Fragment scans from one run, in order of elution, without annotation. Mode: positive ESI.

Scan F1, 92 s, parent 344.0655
139.0389;100
243.0165;16
261.0305;15
225.0044;11
231.0181;8
206.9964;7
273.0271;7
179.0075;6
216.9990;5
257.0316;5

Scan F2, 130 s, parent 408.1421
241.0767;100
232.0718;79
217.0690;72
320.1057;30
235.0802;23
166.0449;20
204.0620;19
287.0668;12
195.0883;12
144.0360;10

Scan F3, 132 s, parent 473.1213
315.0625;100
297.0512;63
84.9603;28
195.0885;18
102.9706;13
316.0643;13
298.0558;10
317.0613;7
279.0366;5
283.0601;5

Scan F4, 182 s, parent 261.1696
131.0489;100
103.0558;17
202.1228;15
114.1011;10
201.1410;10
261.1713;9
149.0104;8
132.0524;6
131.0006;6
244.1467;4

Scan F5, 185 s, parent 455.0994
139.0387;100
347.0467;25
365.0545;21
233.0442;11
140.0431;10
227.0216;9
123.0461;8
245.0359;7
317.0329;6
221.0450;6

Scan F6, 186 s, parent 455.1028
139.0391;100
347.0438;13
163.0395;12
165.0195;12
179.0343;12
181.0496;10
333.0605;10
233.0438;8
221.0475;8
140.0415;8

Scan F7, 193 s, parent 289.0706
139.0389;100
263.0070;14
163.0384;12
140.0431;10
153.0192;8
205.0482;7
244.9973;5
219.0210;5
121.0283;3
151.0397;3

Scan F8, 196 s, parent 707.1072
139.0394;100
289.0709;66
249.1097;50
345.0240;21
363.0395;18
515.0515;17
140.0429;11
290.0740;11
153.0190;11
163.0390;10

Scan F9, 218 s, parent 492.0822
139.0391;100
167.0341;27
151.0410;10
289.0734;9
163.0393;8
140.0440;8
363.0354;5
345.0269;4
205.0477;3

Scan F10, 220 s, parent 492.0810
139.0390;100
167.0354;32
151.0375;10
289.0733;7
165.0538;7
140.0438;6
317.1007;5
363.0360;5
205.0530;5
163.0388;4

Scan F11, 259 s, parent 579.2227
579.2205;100
418.0937;15
147.0436;6
384.1429;5

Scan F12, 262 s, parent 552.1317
147.0438;100
303.0501;26
365.0754;25
491.1079;15
237.0278;14
148.0468;10
347.0659;8
119.0509;7
219.0193;7
383.0861;6

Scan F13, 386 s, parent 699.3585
699.3565;100
537.3103;10

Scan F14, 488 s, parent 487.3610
487.3621;100
485.3804;11

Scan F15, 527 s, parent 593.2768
593.2769;100
591.2626;17
533.2549;11
534.2563;8

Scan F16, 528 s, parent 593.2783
593.2763;100
533.2603;12
591.2575;7
534.2553;5
461.2369;3
565.2392;3

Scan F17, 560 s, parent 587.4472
587.4471;100
558.0212;11

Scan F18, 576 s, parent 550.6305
550.6281;100
298.3525;3
548.0487;2

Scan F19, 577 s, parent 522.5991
522.5967;100
381.3387;3

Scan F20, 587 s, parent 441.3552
441.3544;100
438.5048;11
439.5069;4

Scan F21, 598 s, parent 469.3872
469.3866;100
466.5342;8
467.5414;4

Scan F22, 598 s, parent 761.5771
761.5736;100
184.0745;16
758.5063;4
758.0194;4
240.2317;3

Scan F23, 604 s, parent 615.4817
615.4836;100
558.0185;8
539.9968;6

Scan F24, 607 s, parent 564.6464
564.6458;100
282.2733;4
310.3127;4
203.0515;3

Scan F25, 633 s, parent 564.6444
564.6445;100
310.3121;5
282.2814;4

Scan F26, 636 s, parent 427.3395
427.3410;100
425.2964;4
203.0517;4

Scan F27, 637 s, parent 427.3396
427.3391;100

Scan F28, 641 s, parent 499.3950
499.3967;100
497.4203;3

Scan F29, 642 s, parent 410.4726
410.4730;100
186.2216;3

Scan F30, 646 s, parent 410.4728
410.4727;100

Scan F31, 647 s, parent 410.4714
410.4726;100

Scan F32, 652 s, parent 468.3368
466.5347;100
190.9022;22

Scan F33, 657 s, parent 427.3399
427.3402;100
425.3571;3

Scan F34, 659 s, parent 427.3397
427.3406;100
425.2953;3

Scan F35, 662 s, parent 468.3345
466.5364;100

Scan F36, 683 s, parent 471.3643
469.3874;100
471.3657;46
469.3180;6

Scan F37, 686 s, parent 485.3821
485.3812;100
115.9648;4

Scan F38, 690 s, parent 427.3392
427.3399;100

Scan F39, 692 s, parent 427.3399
427.3390;100
425.2947;3

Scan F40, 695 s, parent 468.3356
466.5345;100

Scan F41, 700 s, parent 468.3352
466.5370;100

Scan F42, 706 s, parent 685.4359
685.4362;100
683.4442;2

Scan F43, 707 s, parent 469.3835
469.3857;100
466.5370;14
467.5329;7

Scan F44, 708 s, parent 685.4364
685.4360;100

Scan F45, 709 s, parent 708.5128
551.3272;100
607.3929;97
663.4540;89
495.2662;61
608.3932;35
552.3322;35
664.4595;32
496.2714;24
439.2032;13
609.3990;11

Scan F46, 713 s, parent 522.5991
522.5978;100
381.3255;2

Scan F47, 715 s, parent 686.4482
686.4461;100
671.1227;6
683.4230;5

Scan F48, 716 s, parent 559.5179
559.5174;100
557.4401;16

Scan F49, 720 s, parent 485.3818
485.3810;100
485.2933;6

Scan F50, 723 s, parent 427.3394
427.3400;100
424.5005;3
387.2348;2

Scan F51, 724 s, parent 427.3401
427.3395;100
424.4912;4
425.2828;3

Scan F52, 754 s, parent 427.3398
427.3393;100
424.4900;4

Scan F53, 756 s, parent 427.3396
427.3409;100
424.4654;3

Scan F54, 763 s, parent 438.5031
438.5039;100

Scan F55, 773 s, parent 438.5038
438.5045;100
135.0015;12
132.9878;7

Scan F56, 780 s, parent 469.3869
469.3875;100
466.5347;21
467.5360;4

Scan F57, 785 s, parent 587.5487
587.5480;100
585.4800;2
558.0076;1

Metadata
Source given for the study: food fermentation metagenome
Acquired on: maXis
Preparation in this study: Standard ethanol extraction of foods; C18 reversed-phase UHPLC on Bruker maXis Impact QTOF, positive polarity data-dependent MS/MS.
Method: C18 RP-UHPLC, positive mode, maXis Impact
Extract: ethanol
Dataset: GFOP - Food - Plate6 chocolate tea egg
Accession: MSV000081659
